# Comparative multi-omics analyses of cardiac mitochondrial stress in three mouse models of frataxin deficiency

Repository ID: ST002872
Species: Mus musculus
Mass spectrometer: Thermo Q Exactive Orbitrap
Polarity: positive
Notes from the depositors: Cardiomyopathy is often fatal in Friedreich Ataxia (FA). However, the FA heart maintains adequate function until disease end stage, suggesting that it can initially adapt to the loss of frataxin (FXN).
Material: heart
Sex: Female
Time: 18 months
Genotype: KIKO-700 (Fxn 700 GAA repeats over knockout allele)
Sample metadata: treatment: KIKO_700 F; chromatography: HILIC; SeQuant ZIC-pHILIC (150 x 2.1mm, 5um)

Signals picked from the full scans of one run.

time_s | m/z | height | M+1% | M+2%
544 | 341.102 | 1.2e5 | - | -
544 | 483.135 | 8.8e4 | - | -
544 | 283.058 | 8.7e4 | - | -
544 | 404.119 | 5.1e4 | - | -
544 | 119.049 | 4.0e4 | - | -
544 | 400.021 | 3.7e4 | - | -
545 | 291.191 | 2.3e5 | - | -
545 | 265.112 | 1.9e5 | - | -
545 | 379.070 | 1.1e5 | - | -
545 | 568.421 | 1.1e5 | - | -
545 | 100.112 | 1.1e5 | - | -
545 | 200.059 | 1.0e5 | - | -
545 | 167.082 | 8.9e4 | - | -
545 | 159.158 | 8.7e4 | - | -
546 | 73.052 | 1.3e5 | - | -
546 | 267.113 | 1.1e5 | - | -
546 | 304.176 | 1.0e5 | - | -
546 | 226.073 | 8.7e4 | - | -
546 | 116.143 | 7.8e4 | - | -
546 | 473.095 | 7.0e4 | - | -
546 | 373.322 | 3.9e4 | - | -
546 | 196.035 | 3.4e4 | - | -
547 | 215.223 | 2.7e5 | - | -
547 | 262.079 | 2.3e5 | - | -
547 | 122.409 | 1.6e5 | - | -
547 | 272.126 | 1.5e5 | - | -
547 | 363.092 | 1.1e5 | - | -
547 | 244.094 | 1.0e5 | - | -
547 | 264.093 | 8.3e4 | - | -
547 | 460.042 | 6.4e4 | - | -
547 | 181.097 | 4.1e4 | - | -
547 | 269.107 | 2.7e4 | - | -
549 | 369.154 | 1.6e5 | - | -
549 | 319.076 | 1.5e5 | - | -
549 | 86.060 | 1.4e5 | - | -
549 | 149.071 | 9.8e4 | - | -
549 | 141.066 | 9.8e4 | - | -
549 | 205.076 | 9.3e4 | - | -
549 | 227.223 | 9.2e4 | - | -
549 | 244.129 | 7.6e4 | - | -
549 | 260.124 | 7.2e4 | - | -
549 | 94.053 | 7.2e4 | - | -
549 | 276.155 | 7.0e4 | - | -
549 | 229.028 | 3.5e4 | - | -
549 | 213.094 | 3.3e4 | - | -
549 | 308.009 | 3.2e4 | - | -
550 | 280.070 | 2.8e5 | - | -
550 | 194.085 | 2.6e5 | 16 | -
550 | 122.098 | 2.1e5 | - | -
550 | 407.101 | 1.7e5 | - | -
550 | 423.115 | 1.6e5 | 23 | -
550 | 122.103 | 1.1e5 | - | -
550 | 151.097 | 1.1e5 | - | -
550 | 384.043 | 1.1e5 | - | -
550 | 225.029 | 1.0e5 | - | -
550 | 324.034 | 9.4e4 | - | -
550 | 169.080 | 8.9e4 | - | -
550 | 164.071 | 8.5e4 | - | -
550 | 242.081 | 8.3e4 | - | -
550 | 104.074 | 7.8e4 | - | -
550 | 117.102 | 7.7e4 | - | -
550 | 263.055 | 7.0e4 | - | -
550 | 610.183 | 6.7e4 | - | -
550 | 172.170 | 6.7e4 | - | -
550 | 411.095 | 6.3e4 | - | -
550 | 98.060 | 6.1e4 | - | -
550 | 253.964 | 2.7e4 | - | -
551 | 207.078 | 2.3e5 | - | -
551 | 278.008 | 2.0e5 | - | -
551 | 164.067 | 1.4e5 | - | -
551 | 242.053 | 1.2e5 | - | -
551 | 315.158 | 1.1e5 | - | -
551 | 270.148 | 1.0e5 | - | -
551 | 185.165 | 9.1e4 | - | -
551 | 157.061 | 8.8e4 | - | -
551 | 97.076 | 8.6e4 | - | -
551 | 179.054 | 7.1e4 | - | -
551 | 301.101 | 7.0e4 | - | -
551 | 220.118 | 6.5e4 | - | -
551 | 140.037 | 6.4e4 | - | -
551 | 120.081 | 5.9e4 | - | -
551 | 265.069 | 4.7e4 | - | -
551 | 263.081 | 3.5e4 | - | -
552 | 194.118 | 2.4e5 | - | -
552 | 154.005 | 1.9e5 | - | -
552 | 259.013 | 1.0e5 | - | -
552 | 180.160 | 1.0e5 | - | -
552 | 243.035 | 9.0e4 | - | -
552 | 147.081 | 8.9e4 | - | -
552 | 110.060 | 8.7e4 | - | -
552 | 270.049 | 8.4e4 | - | -
552 | 149.060 | 7.9e4 | - | -
552 | 135.055 | 6.8e4 | - | -
552 | 251.185 | 6.8e4 | - | -
552 | 157.134 | 5.8e4 | - | -
552 | 129.139 | 5.6e4 | - | -
552 | 119.061 | 5.5e4 | - | -
552 | 223.053 | 5.1e4 | - | -
554 | 161.092 | 3.3e5 | - | -
554 | 148.078 | 3.1e5 | - | -
554 | 74.096 | 3.0e5 | - | -
554 | 139.050 | 2.8e5 | - | -
554 | 203.223 | 1.8e5 | - | -
554 | 158.165 | 1.7e5 | - | -
554 | 170.970 | 1.3e5 | - | -
554 | 153.066 | 1.2e5 | - | -
554 | 179.064 | 1.0e5 | - | -
554 | 203.103 | 8.2e4 | - | -
554 | 279.093 | 7.7e4 | - | -
554 | 391.123 | 6.9e4 | - | -
554 | 171.138 | 6.8e4 | - | -
554 | 116.107 | 6.8e4 | - | -
554 | 215.158 | 6.7e4 | - | -
554 | 241.227 | 6.3e4 | - | -
554 | 190.050 | 6.2e4 | - | -
554 | 150.058 | 6.2e4 | - | -
554 | 444.064 | 6.0e4 | - | -
554 | 167.055 | 5.7e4 | - | -
554 | 153.077 | 5.2e4 | - | -
554 | 225.196 | 5.1e4 | - | -
554 | 203.126 | 4.9e4 | - | -
554 | 368.030 | 4.7e4 | - | -
554 | 160.097 | 4.7e4 | - | -
554 | 89.107 | 4.6e4 | - | -
554 | 145.097 | 4.6e4 | - | -
554 | 163.087 | 4.4e4 | - | -
554 | 159.100 | 4.4e4 | - | -
554 | 138.092 | 4.0e4 | - | -
554 | 171.090 | 3.6e4 | - | -
554 | 191.082 | 2.9e4 | - | -
555 | 178.107 | 1.6e5 | - | -
555 | 439.146 | 1.3e5 | - | -
555 | 103.087 | 6.9e4 | - | -
555 | 286.026 | 6.1e4 | - | -
555 | 165.066 | 5.5e4 | - | -
555 | 164.144 | 5.2e4 | - | -
555 | 303.056 | 4.9e4 | - | -
555 | 199.108 | 4.8e4 | - | -
555 | 164.136 | 4.5e4 | - | -
555 | 371.116 | 3.9e4 | - | -
555 | 113.035 | 3.8e4 | - | -
555 | 299.990 | 3.7e4 | - | -
555 | 174.076 | 3.6e4 | - | -
555 | 185.059 | 3.5e4 | - | -
556 | 204.098 | 3.3e5 | 9 | -
556 | 147.077 | 1.1e5 | - | -
556 | 126.066 | 1.0e5 | - | -
556 | 190.107 | 8.4e4 | - | -
556 | 324.077 | 7.2e4 | - | -
556 | 318.072 | 6.4e4 | - | -
556 | 115.095 | 6.4e4 | - | -
556 | 213.160 | 5.7e4 | - | -
556 | 171.077 | 4.5e4 | - | -
556 | 186.185 | 4.3e4 | - | -
556 | 280.005 | 4.2e4 | - | -
556 | 160.181 | 3.9e4 | - | -
556 | 245.043 | 3.9e4 | - | -
556 | 158.013 | 3.7e4 | - | -
556 | 172.112 | 3.5e4 | - | -
556 | 423.168 | 3.5e4 | - | -
556 | 307.062 | 3.1e4 | - | -
556 | 153.139 | 3.0e4 | - | -
557 | 197.090 | 1.0e5 | - | -
557 | 84.081 | 9.5e4 | - | -
557 | 172.119 | 7.5e4 | - | -
557 | 417.150 | 6.0e4 | - | -
557 | 103.131 | 3.9e4 | - | -
557 | 241.155 | 3.8e4 | - | -
557 | 146.060 | 3.6e4 | - | -
557 | 205.155 | 3.3e4 | - | -
557 | 334.128 | 3.0e4 | - | -
557 | 204.995 | 2.9e4 | - | -
557 | 378.093 | 2.9e4 | - | -
559 | 302.095 | 1.1e5 | - | -
559 | 376.031 | 6.2e4 | - | -
559 | 169.097 | 5.1e4 | - | -
559 | 185.092 | 4.4e4 | - | -
559 | 140.071 | 4.1e4 | - | -
559 | 172.097 | 4.0e4 | - | -
559 | 87.100 | 3.9e4 | - | -
559 | 173.092 | 3.5e4 | - | -
559 | 400.075 | 3.2e4 | - | -
559 | 193.144 | 3.2e4 | - | -
559 | 248.149 | 2.9e4 | - | -
559 | 179.082 | 2.8e4 | - | -
559 | 342.032 | 2.7e4 | - | -
560 | 145.134 | 3.1e4 | - | -
561 | 255.155 | 2.8e5 | 9 | -
561 | 203.015 | 1.3e5 | - | -
561 | 162.088 | 5.7e4 | - | -
561 | 219.072 | 3.3e4 | - | -
561 | 76.076 | 3.2e4 | - | -
562 | 112.076 | 4.4e4 | - | -
562 | 240.066 | 4.0e4 | - | -
564 | 109.076 | 2.1e5 | - | -
564 | 146.019 | 5.4e4 | - | -
564 | 192.087 | 4.4e4 | - | -
564 | 127.100 | 3.0e4 | - | -
564 | 130.123 | 2.7e4 | - | -
565 | 124.087 | 3.6e5 | - | -
565 | 117.066 | 9.4e4 | - | -
565 | 277.137 | 8.9e4 | - | -
565 | 298.046 | 7.7e4 | - | -
565 | 134.118 | 7.0e4 | - | -
565 | 282.068 | 6.7e4 | - | -
565 | 120.056 | 6.2e4 | - | -
565 | 281.030 | 5.3e4 | - | -
565 | 112.087 | 4.3e4 | - | -
565 | 297.007 | 3.7e4 | - | -
565 | 422.159 | 3.5e4 | - | -
565 | 304.050 | 2.9e4 | - | -
566 | 258.110 | 1.8e5 | - | -
566 | 174.113 | 1.0e5 | - | -
566 | 205.069 | 9.9e4 | - | -
566 | 131.163 | 7.8e4 | - | -
566 | 150.113 | 5.4e4 | - | -
566 | 279.001 | 4.5e4 | - | -
566 | 201.027 | 3.7e4 | - | -
566 | 175.144 | 3.6e4 | - | -
566 | 108.081 | 2.7e4 | - | -
566 | 144.138 | 2.7e4 | - | -
568 | 385.129 | 1.3e5 | - | -
568 | 127.050 | 1.1e5 | - | -
568 | 284.134 | 1.0e5 | - | -
568 | 239.019 | 5.6e4 | - | -
568 | 231.098 | 4.5e4 | - | -
568 | 280.092 | 3.6e4 | - | -
568 | 297.991 | 3.3e4 | - | -
568 | 80.948 | 3.3e4 | - | -
568 | 281.055 | 3.3e4 | - | -
568 | 838.164 | 2.8e4 | - | -
569 | 329.006 | 6.1e4 | - | -
569 | 170.048 | 5.0e4 | - | -
569 | 179.995 | 4.3e4 | - | -
569 | 344.985 | 3.5e4 | - | -
569 | 265.077 | 3.1e4 | - | -
569 | 223.009 | 2.7e4 | - | -
570 | 210.043 | 9.0e4 | - | -
570 | 142.948 | 2.8e4 | - | -
570 | 114.062 | 2.7e4 | - | -
572 | 262.982 | 1.3e5 | - | -
572 | 128.082 | 3.6e4 | - | -
572 | 133.105 | 3.4e4 | - | -
572 | 148.994 | 2.9e4 | - | -
573 | 126.022 | 7.8e4 | - | -
573 | 203.139 | 7.3e4 | - | -
573 | 180.978 | 4.5e4 | - | -
573 | 146.980 | 3.8e4 | - | -
573 | 306.116 | 3.0e4 | - | -
574 | 183.044 | 2.5e5 | - | -
574 | 119.090 | 1.2e5 | - | -
574 | 206.102 | 6.2e4 | - | -
574 | 227.007 | 5.7e4 | - | -
576 | 128.953 | 1.8e5 | - | -
576 | 288.192 | 5.5e4 | - | -
576 | 198.043 | 2.9e4 | - | -
576 | 304.008 | 2.7e4 | - | -
577 | 276.144 | 3.4e5 | 14 | -
577 | 162.076 | 5.2e4 | - | -
577 | 174.088 | 4.6e4 | - | -
577 | 205.127 | 3.7e4 | - | -
577 | 364.017 | 3.3e4 | - | -
577 | 210.017 | 3.2e4 | - | -
578 | 166.053 | 2.8e5 | - | -
578 | 165.114 | 6.2e4 | - | -
578 | 138.022 | 5.3e4 | - | -
578 | 318.133 | 3.1e4 | - | -
578 | 199.072 | 2.9e4 | - | -
579 | 148.097 | 1.1e5 | - | -
579 | 99.055 | 7.4e4 | - | -
579 | 241.023 | 7.1e4 | - | -
579 | 188.035 | 4.4e4 | - | -
579 | 100.039 | 3.9e4 | - | -
581 | 254.081 | 2.0e5 | - | -
581 | 219.041 | 1.5e5 | - | -
581 | 206.028 | 1.3e5 | - | -
581 | 122.078 | 9.9e4 | - | -
581 | 131.118 | 6.5e4 | - | -
581 | 290.160 | 5.8e4 | - | -
581 | 247.140 | 5.1e4 | - | -
581 | 276.062 | 4.7e4 | - | -
581 | 344.134 | 3.7e4 | - | -
581 | 318.080 | 3.7e4 | - | -
581 | 276.033 | 3.1e4 | - | -
581 | 207.124 | 2.9e4 | - | -
581 | 184.003 | 2.7e4 | - | -
582 | 234.077 | 2.3e5 | - | -
582 | 808.147 | 1.4e5 | 34 | -
582 | 824.112 | 5.5e4 | - | -
582 | 220.071 | 4.6e4 | - | -
582 | 369.225 | 4.3e4 | - | -
582 | 250.051 | 4.0e4 | - | -
582 | 227.061 | 3.8e4 | - | -
582 | 232.079 | 3.5e4 | - | -
582 | 298.174 | 2.9e4 | - | -
583 | 210.097 | 3.5e5 | 7 | -
583 | 263.061 | 8.5e4 | - | -
583 | 279.039 | 5.5e4 | - | -
583 | 320.065 | 5.5e4 | - | -
583 | 830.128 | 5.5e4 | - | -
583 | 167.093 | 3.0e4 | - | -
583 | 285.043 | 2.9e4 | - | -
583 | 254.061 | 2.7e4 | - | -
585 | 124.087 | 3.4e5 | - | -
585 | 161.071 | 5.3e4 | - | -
585 | 111.092 | 4.2e4 | - | -
585 | 239.139 | 3.7e4 | - | -
585 | 215.139 | 2.8e4 | - | -
586 | 350.102 | 2.8e5 | 15 | -
586 | 230.140 | 1.1e5 | - | -
586 | 340.101 | 7.7e4 | - | -
586 | 166.098 | 5.5e4 | - | -
586 | 187.108 | 5.2e4 | - | -
586 | 178.123 | 3.9e4 | - | -
586 | 150.078 | 3.4e4 | - | -
586 | 260.044 | 3.0e4 | - | -
586 | 218.139 | 2.9e4 | - | -
586 | 242.133 | 2.9e4 | - | -
587 | 176.041 | 2.8e5 | - | -
587 | 72.055 | 1.1e5 | - | -
587 | 293.053 | 9.4e4 | - | -
587 | 139.123 | 9.0e4 | - | -
587 | 296.066 | 8.6e4 | - | -
587 | 136.022 | 5.1e4 | - | -
587 | 133.069 | 4.7e4 | - | -
587 | 256.049 | 4.6e4 | - | -
588 | 411.161 | 1.4e5 | - | -
588 | 307.110 | 1.3e5 | - | -
588 | 329.158 | 9.9e4 | - | -
588 | 356.078 | 9.1e4 | - | -
588 | 80.050 | 6.5e4 | - | -
588 | 195.123 | 6.5e4 | - | -
588 | 168.066 | 6.3e4 | - | -
588 | 685.204 | 2.8e4 | - | -
590 | 249.156 | 3.7e5 | - | -
590 | 542.232 | 2.4e5 | - | -
590 | 177.075 | 2.0e5 | - | -
590 | 432.163 | 1.5e5 | - | -
590 | 515.214 | 1.2e5 | - | -
590 | 286.132 | 1.1e5 | - | -
590 | 694.302 | 7.1e4 | - | -
590 | 342.120 | 7.0e4 | - | -
591 | 547.268 | 3.2e5 | - | -
591 | 104.107 | 3.0e5 | - | -
591 | 563.232 | 2.1e5 | - | -
592 | 547.253 | 2.2e5 | 49 | -
592 | 184.073 | 2.0e5 | - | -
592 | 798.914 | 1.5e5 | - | -
592 | 782.388 | 1.1e5 | - | -
593 | 255.094 | 3.5e5 | - | -
593 | 732.876 | 1.2e5 | - | -
593 | 361.115 | 1.2e5 | - | -
593 | 259.107 | 1.0e5 | - | -
593 | 536.165 | 5.8e4 | - | -
593 | 257.092 | 5.0e4 | - | -
595 | 150.055 | 1.4e5 | - | -
595 | 684.203 | 5.4e4 | - | -
595 | 667.342 | 4.7e4 | - | -
596 | 263.123 | 1.4e5 | - | -
596 | 285.116 | 1.3e5 | - | -
596 | 929.483 | 1.2e5 | - | -
596 | 72.927 | 3.7e4 | - | -
597 | 72.055 | 3.5e5 | - | -
597 | 263.127 | 2.7e5 | - | -
597 | 721.890 | 2.0e5 | - | -
597 | 864.448 | 1.4e5 | - | -
597 | 263.119 | 1.0e5 | - | -
598 | 230.045 | 2.4e5 | - | -
598 | 214.067 | 2.0e5 | - | -
598 | 137.065 | 1.6e5 | - | -
598 | 740.862 | 1.6e5 | - | -
598 | 125.107 | 1.5e5 | - | -
598 | 212.034 | 6.8e4 | - | -
598 | 87.055 | 6.1e4 | - | -
599 | 984.028 | 3.3e5 | 93 | -
599 | 132.446 | 3.0e5 | - | -
599 | 170.033 | 2.4e5 | - | -
599 | 787.926 | 2.3e5 | - | -
599 | 113.071 | 1.6e5 | - | -
601 | 852.960 | 3.6e5 | 91 | -
601 | 138.066 | 2.1e5 | - | -
601 | 127.087 | 1.2e5 | - | -
601 | 114.055 | 1.0e5 | - | -
602 | 134.077 | 3.7e5 | - | -
602 | 263.165 | 2.2e5 | - | -
602 | 578.417 | 2.1e5 | - | -
602 | 863.949 | 1.9e5 | - | -
602 | 237.083 | 1.6e5 | - | -
602 | 609.794 | 1.4e5 | - | -
602 | 128.107 | 1.4e5 | - | -
602 | 806.397 | 5.9e4 | - | -
603 | 919.495 | 2.4e5 | - | -
603 | 147.077 | 2.1e5 | - | -
603 | 798.414 | 2.0e5 | - | -
603 | 168.077 | 1.8e5 | - | -
603 | 230.090 | 5.3e4 | - | -
604 | 114.062 | 3.0e5 | - | -
604 | 245.136 | 1.8e5 | - | -
604 | 263.169 | 1.2e5 | - | -
604 | 354.285 | 1.2e5 | - | -
